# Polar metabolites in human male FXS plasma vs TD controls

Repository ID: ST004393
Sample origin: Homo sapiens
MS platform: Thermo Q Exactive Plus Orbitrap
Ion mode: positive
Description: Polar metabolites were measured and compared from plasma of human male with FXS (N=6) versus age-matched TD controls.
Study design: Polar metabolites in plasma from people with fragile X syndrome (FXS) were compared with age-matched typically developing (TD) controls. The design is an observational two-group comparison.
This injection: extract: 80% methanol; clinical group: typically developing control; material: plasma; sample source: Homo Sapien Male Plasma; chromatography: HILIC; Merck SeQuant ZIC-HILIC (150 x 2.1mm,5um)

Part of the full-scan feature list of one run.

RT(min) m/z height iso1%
14.21 124.041 1.5e5 -
14.21 88.074 7.4e4 -
14.21 156.990 4.9e4 -
14.21 170.081 4.3e4 -
14.23 156.138 5.7e4 -
14.23 91.095 4.2e4 -
14.25 119.085 9.3e4 -
14.25 172.133 5.9e4 -
14.25 165.102 5.8e4 -
14.25 127.039 5.2e4 -
14.25 160.181 4.7e4 -
14.25 194.092 3.9e4 -
14.28 966.494 1.4e5 -
14.28 184.108 4.0e4 -
14.30 96.958 5.8e4 -
14.33 966.605 1.2e5 -
14.33 133.079 4.9e4 -
14.38 915.786 1.5e5 -
14.38 966.717 1.0e5 -
14.38 959.268 8.6e4 -
14.38 915.521 8.2e4 -
14.38 657.234 5.1e4 -
14.38 128.090 4.3e4 -
14.40 150.112 5.2e4 -
14.42 915.680 1.2e5 -
14.42 317.934 5.1e4 -
14.45 915.733 1.4e5 -
14.45 119.086 9.1e4 -
14.45 173.128 5.8e4 -
14.45 151.061 4.2e4 -
14.47 72.045 5.8e4 -
14.50 959.213 9.0e4 -
14.50 781.158 7.3e4 -
14.52 959.604 1.2e5 -
14.52 138.066 5.6e4 -
14.52 101.060 4.7e4 -
14.52 120.081 4.5e4 -
14.52 165.113 3.9e4 -
14.54 126.103 2.9e5 -
14.54 129.139 6.1e4 -
14.54 123.092 4.6e4 -
14.54 96.064 3.9e4 -
14.57 119.060 5.9e4 -
14.57 136.076 5.0e4 -
14.59 199.108 5.3e4 -
14.59 124.044 4.7e4 -
14.62 959.325 1.8e5 -
14.62 237.163 4.5e4 -
14.64 88.079 1.0e5 -
14.64 118.091 8.0e4 -
14.64 869.848 7.0e4 -
14.64 123.060 4.5e4 -
14.67 183.113 5.5e4 -
14.67 192.138 5.3e4 -
14.67 154.097 4.5e4 -
14.67 144.102 4.4e4 -
14.69 966.384 1.5e5 -
14.69 869.947 8.6e4 -
14.69 140.082 5.8e4 -
14.69 132.089 5.1e4 -
14.69 229.118 4.0e4 -
14.71 959.382 8.8e4 -
14.71 966.329 7.5e4 -
14.71 959.269 5.1e4 -
14.71 170.081 4.1e4 -
14.71 133.101 3.9e4 -
14.74 119.086 1.1e5 -
14.74 869.994 8.8e4 -
14.74 74.099 5.3e4 -
14.74 136.097 4.3e4 -
14.76 239.106 8.8e4 -
14.76 134.081 5.8e4 -
14.76 189.160 4.2e4 -
14.79 908.940 1.0e5 -
14.79 89.073 5.3e4 -
14.79 198.123 4.7e4 -
14.81 915.628 1.2e5 -
14.81 966.275 7.7e4 -
14.81 239.148 5.0e4 -
14.81 172.133 4.9e4 -
14.81 101.060 4.7e4 -
14.81 231.181 3.9e4 -
14.83 122.085 8.5e4 -
14.83 156.102 4.3e4 -
14.86 147.076 3.6e4 -
14.88 173.128 4.8e4 -
14.88 188.139 4.6e4 -
14.88 168.065 4.0e4 -
14.91 908.838 9.1e4 -
14.93 118.090 6.2e4 -
14.93 94.065 5.6e4 -
14.93 237.163 4.7e4 -
14.93 203.006 4.4e4 -
14.93 230.140 4.1e4 -
14.93 317.934 3.7e4 -
14.95 156.042 1.0e5 -
14.95 119.085 9.1e4 -
14.95 202.107 5.7e4 -
14.95 218.984 4.7e4 -
14.98 869.896 9.0e4 -
